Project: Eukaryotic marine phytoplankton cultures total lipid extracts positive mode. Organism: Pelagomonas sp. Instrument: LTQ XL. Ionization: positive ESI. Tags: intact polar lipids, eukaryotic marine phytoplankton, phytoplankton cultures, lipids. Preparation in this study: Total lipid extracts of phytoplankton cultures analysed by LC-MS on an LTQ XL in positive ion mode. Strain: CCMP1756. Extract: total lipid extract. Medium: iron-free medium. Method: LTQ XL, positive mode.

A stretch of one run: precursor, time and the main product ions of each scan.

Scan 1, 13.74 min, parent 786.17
Weak (below 25%):
227.1847; 228.1300; 333.3962; 483.3528; 485.1694; 541.7592; 566.2754; 592.9412; 612.6995; 627.0389; 645.4433; 649.3294; 676.5146; 679.7999; 684.5670; 691.1299; 692.0657; 714.6276; 726.1976; 735.8110; 741.7574; 750.6014; 752.5571; 753.3587; 754.3041; 757.7124; 759.7662; 762.9072; 766.4246; 769.4804; 776.4722; 777.3915; 780.8475
Strong (above 25% of base peak):
591.8972; 767.4623; 768.4822

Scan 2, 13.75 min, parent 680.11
Weak (below 25%):
413.2742; 427.0423; 441.9796; 442.9984; 467.1345; 505.3665; 533.3206; 545.5695; 573.7092; 574.4370; 575.6061; 605.5745; 617.4495; 618.4117; 619.1240; 620.1995; 621.3876; 622.6185; 624.4915; 632.7028; 634.3019; 645.2330; 647.4294; 648.3792; 660.4277; 663.5507; 667.5307; 668.3735; 671.0025; 671.7830; 672.8660
Strong (above 25% of base peak):
623.3995; 643.4322; 644.2007; 661.3705; 662.4200

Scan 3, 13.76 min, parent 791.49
Weak (below 25%):
515.3228; 518.3270; 708.5177
Strong (above 25% of base peak):
517.2963

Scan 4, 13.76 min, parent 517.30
Weak (below 25%):
203.1486; 244.0560; 258.9372; 273.2082; 298.9328; 340.2634; 354.2739; 355.4034; 397.1004; 415.3632; 428.4138; 446.6945; 461.2293; 462.2467; 500.2387
Strong (above 25% of base peak):
184.9909; 241.0919; 243.0185

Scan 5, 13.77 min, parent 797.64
Weak (below 25%):
279.0430; 433.0460; 471.1929; 472.3351; 489.7396; 509.4563; 517.4106; 518.3613; 522.8636; 525.4423; 597.3283; 603.2314; 607.3422; 647.5380; 648.9286; 663.2253; 688.5928; 736.2440; 737.8037; 761.2877; 764.4527; 780.2745; 782.6733
Strong (above 25% of base peak):
485.2642; 495.3373; 523.5361; 524.4651; 537.4820; 551.5302; 677.1365; 678.1169; 778.4323; 779.3837; 783.5417; 784.9466; 787.7659

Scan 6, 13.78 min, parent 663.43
Weak (below 25%):
447.1539; 453.2462; 495.3491
Strong (above 25% of base peak):
551.2764; 607.3625

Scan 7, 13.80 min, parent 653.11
Weak (below 25%):
576.1920; 577.2640; 594.1783; 609.3199; 610.9344; 621.1516; 622.2274
Strong (above 25% of base peak):
593.1606; 635.1269

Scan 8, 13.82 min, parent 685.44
Weak (below 25%):
221.1794; 319.2359; 341.0494; 429.0956; 430.0496; 487.3729; 505.3513; 561.3895; 579.3762; 597.4623; 649.1951; 667.4999; 668.4855
Strong (above 25% of base peak):
593.3851

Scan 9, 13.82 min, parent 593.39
Weak (below 25%):
221.1587; 273.1941; 279.2366; 289.1237; 307.2736; 311.3372; 323.1619; 325.1645; 349.2999; 399.2052; 401.3656; 413.3077; 431.3640; 449.4109; 469.4789; 488.5043; 506.4505
Strong (above 25% of base peak):
297.3148; 319.3057; 487.4429; 505.3660

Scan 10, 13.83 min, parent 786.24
Weak (below 25%):
227.2063; 241.1956; 243.2065; 259.2511; 262.9854; 331.1091; 335.3950; 337.3708; 377.4495; 495.5729; 497.5565; 501.5413; 508.4537; 515.4014; 539.6608; 587.4218; 589.3420; 649.3818; 725.6833; 749.3813; 750.9055; 751.5882; 767.4141; 768.4387; 769.4528; 770.5110; 773.4182; 774.1653; 774.9908; 777.0795
Strong (above 25% of base peak):
333.3140; 592.0656; 607.5795

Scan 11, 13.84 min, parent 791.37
Weak (below 25%):
515.3251; 518.4088; 707.4793; 708.5191
Strong (above 25% of base peak):
517.3024

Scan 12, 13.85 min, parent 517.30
Weak (below 25%):
203.0558; 244.1820; 259.2745; 300.2557; 354.1324; 355.0997; 356.0999; 368.2520; 397.4843; 413.3581; 422.1642; 499.3040
Strong (above 25% of base peak):
184.9910; 241.0676; 243.0765; 299.1455; 461.3561

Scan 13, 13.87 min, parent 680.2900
Weak (below 25%):
283.0196; 441.9488; 442.9598; 444.1321; 453.3034; 473.2137; 485.2632; 567.1867; 592.6602; 605.3459; 619.9199; 621.1636; 622.5163; 623.4425; 624.4567; 637.3286; 645.3050; 646.3091; 647.3741; 648.5552; 651.5543; 654.7127; 666.5533; 667.3710; 668.2632; 670.2767; 671.2617; 672.3146
Strong (above 25% of base peak):
618.9356; 644.2173; 661.4132; 662.3668; 663.4496

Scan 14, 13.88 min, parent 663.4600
Weak (below 25%):
447.2748; 453.2270; 495.3732
Strong (above 25% of base peak):
551.2735; 607.3629

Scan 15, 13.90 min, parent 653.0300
Weak (below 25%):
576.1922; 577.2163; 609.2564; 621.1678
Strong (above 25% of base peak):
593.1801; 635.1248

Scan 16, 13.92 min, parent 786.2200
Weak (below 25%):
239.2207; 331.1846; 335.4177; 389.3065; 439.4184; 491.5507; 509.0859; 515.4586; 525.5242; 533.5422; 589.6308; 591.3592; 611.2797; 618.6262; 631.0854; 653.0694; 697.4221; 725.6249; 732.4606; 750.7266; 751.3870; 753.4860; 759.4742; 763.0733; 765.3463; 767.3948; 768.5726; 769.5156; 773.0737; 776.2952; 777.1242; 778.4601; 784.7036
Strong (above 25% of base peak):
333.2927; 592.0212; 607.4403

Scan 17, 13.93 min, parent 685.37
Weak (below 25%):
221.1527; 297.2591; 319.2421; 340.9988; 355.1414; 371.2873; 389.2948; 429.0490; 430.0964; 439.3353; 505.3857; 523.4467; 579.3968; 597.4368; 649.1175; 668.5541
Strong (above 25% of base peak):
593.3958; 667.4464

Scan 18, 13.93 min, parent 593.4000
Weak (below 25%):
195.1182; 207.1785; 209.1095; 211.2312; 221.1642; 225.1116; 239.0211; 249.1762; 261.1631; 262.1962; 279.3144; 297.1862; 307.1564; 323.2783; 343.3777; 383.3062; 385.3494; 395.2408; 399.3596; 401.2548; 449.3530; 469.4111; 506.5024; 575.1654
Strong (above 25% of base peak):
319.2374; 487.4248; 505.3179

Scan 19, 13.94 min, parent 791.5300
Weak (below 25%):
515.2673; 516.5112; 708.5068
Strong (above 25% of base peak):
517.3274; 518.2751

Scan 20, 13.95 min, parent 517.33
Weak (below 25%):
142.9838; 259.1633; 339.2222; 354.2754; 369.1930; 421.2935; 427.1151; 461.1154; 489.2706
Strong (above 25% of base peak):
184.9516; 203.1627; 241.0146; 243.1595; 299.1981; 355.3430

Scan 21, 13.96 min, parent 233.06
Weak (below 25%):
215.9270
Strong (above 25% of base peak):
84.9480; 171.0218; 215.0420

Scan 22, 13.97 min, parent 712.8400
Weak (below 25%):
653.1752; 694.3702; 695.0491; 695.8227
Strong (above 25% of base peak):
677.1547; 678.1540

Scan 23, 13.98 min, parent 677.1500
Weak (below 25%):
193.0794; 293.0916; 295.1126; 337.1819; 427.1660; 442.9855; 472.1212
Strong (above 25% of base peak):
237.1837; 251.1841; 279.1576; 323.1538; 471.1139; 485.3088; 529.2946; 619.1652

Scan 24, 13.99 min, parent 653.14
Weak (below 25%):
576.1509; 593.2721; 609.2675; 621.1933
Strong (above 25% of base peak):
635.1143

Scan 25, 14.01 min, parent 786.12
Weak (below 25%):
333.1798; 495.3025; 508.3082; 544.6360; 590.9769; 613.5151; 628.6484; 649.2697; 653.0654; 693.5629; 697.4155; 715.5713; 724.7227; 729.3745; 736.2315; 742.3849; 743.5123; 746.0806; 751.1843; 752.5891; 753.4304; 755.4963; 758.7895; 761.1429; 772.1939; 773.9686; 774.7293; 777.3151
Strong (above 25% of base peak):
227.1756; 592.0446; 607.5549; 725.7224; 767.0278; 768.2619; 769.5679; 776.4000

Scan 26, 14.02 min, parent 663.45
Weak (below 25%):
447.2632; 453.2599; 454.3460; 495.3304
Strong (above 25% of base peak):
551.3593; 607.3107

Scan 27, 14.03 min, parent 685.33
Weak (below 25%):
221.0844; 319.2128; 341.0866; 429.0416; 430.0854; 505.4115; 561.3791; 579.3899; 594.3677; 597.4575; 598.5224; 649.1578; 650.2758; 667.3898; 668.4384
Strong (above 25% of base peak):
593.3950

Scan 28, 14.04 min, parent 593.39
Weak (below 25%):
167.1518; 180.9923; 195.1233; 197.0692; 221.1884; 247.1435; 249.0052; 279.2221; 286.2690; 293.2123; 311.2967; 323.2618; 325.2245; 385.2932; 401.2376; 413.3797; 469.4583; 575.6188
Strong (above 25% of base peak):
297.2549; 319.3044; 487.4733; 505.3171

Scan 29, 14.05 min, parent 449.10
Weak (below 25%):
148.9345; 233.9781; 237.1183; 239.1631
Strong (above 25% of base peak):
232.9528

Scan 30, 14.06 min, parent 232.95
Weak (below 25%):
172.0626
Strong (above 25% of base peak):
84.9209; 170.9855; 215.0277

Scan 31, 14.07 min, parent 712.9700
Weak (below 25%):
653.1540; 678.1817; 694.5518; 695.2145
Strong (above 25% of base peak):
677.1420

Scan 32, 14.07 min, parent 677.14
Weak (below 25%):
192.9668; 235.0449; 295.0832; 427.1497; 443.1030; 511.1245; 530.2969; 619.0102
Strong (above 25% of base peak):
237.1033; 251.0905; 279.1338; 323.2049; 471.1876; 485.1702; 529.2839

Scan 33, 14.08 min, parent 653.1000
Weak (below 25%):
576.1914; 593.1834; 609.2244; 621.2388
Strong (above 25% of base peak):
635.1252

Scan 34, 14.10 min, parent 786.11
Weak (below 25%):
333.3112; 432.4835; 483.8917; 600.8942; 606.9921; 627.4517; 653.1707; 665.7003; 679.5609; 691.0547; 697.3776; 726.0109; 728.0458; 729.5688; 742.9985; 743.7454; 754.5377; 755.2813; 758.4058; 762.3081; 764.5783; 769.3683; 776.3488
Strong (above 25% of base peak):
592.0284; 607.6436; 612.8624; 725.4107; 753.5712; 766.3232; 767.4085; 768.5422; 772.3168; 773.4256; 774.9460; 777.2748; 778.2150

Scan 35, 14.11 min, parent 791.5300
Weak (below 25%):
515.3102; 518.3102
Strong (above 25% of base peak):
517.2719

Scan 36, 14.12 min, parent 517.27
Weak (below 25%):
199.1577; 244.2223; 341.2978; 354.2674; 356.1463; 368.9672; 414.8799; 421.0761; 427.3918
Strong (above 25% of base peak):
184.9886; 203.2176; 241.0701; 243.1748; 259.0502; 299.3098; 355.2821; 461.3172

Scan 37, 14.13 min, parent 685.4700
Weak (below 25%):
221.1016; 319.1685; 341.0626; 355.0967; 389.3052; 425.2720; 429.0045; 430.0898; 431.1853; 474.2212; 505.4454; 579.4326; 594.5306; 597.4417; 649.2036; 650.2407; 666.6853; 667.5108; 668.4443
Strong (above 25% of base peak):
593.4428

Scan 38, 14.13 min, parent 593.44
Weak (below 25%):
196.9601; 221.1497; 277.1535; 297.3148; 323.2432; 401.2350; 413.3349; 449.1236; 469.3413
Strong (above 25% of base peak):
319.2570; 487.4659; 505.4053

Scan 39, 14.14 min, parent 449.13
Weak (below 25%):
234.0755; 237.1061; 239.1469
Strong (above 25% of base peak):
233.0017

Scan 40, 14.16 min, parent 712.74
Weak (below 25%):
633.0128; 637.4875; 653.3219; 676.4904; 693.4630; 694.2802; 695.2110; 701.0110
Strong (above 25% of base peak):
677.1614; 678.2802
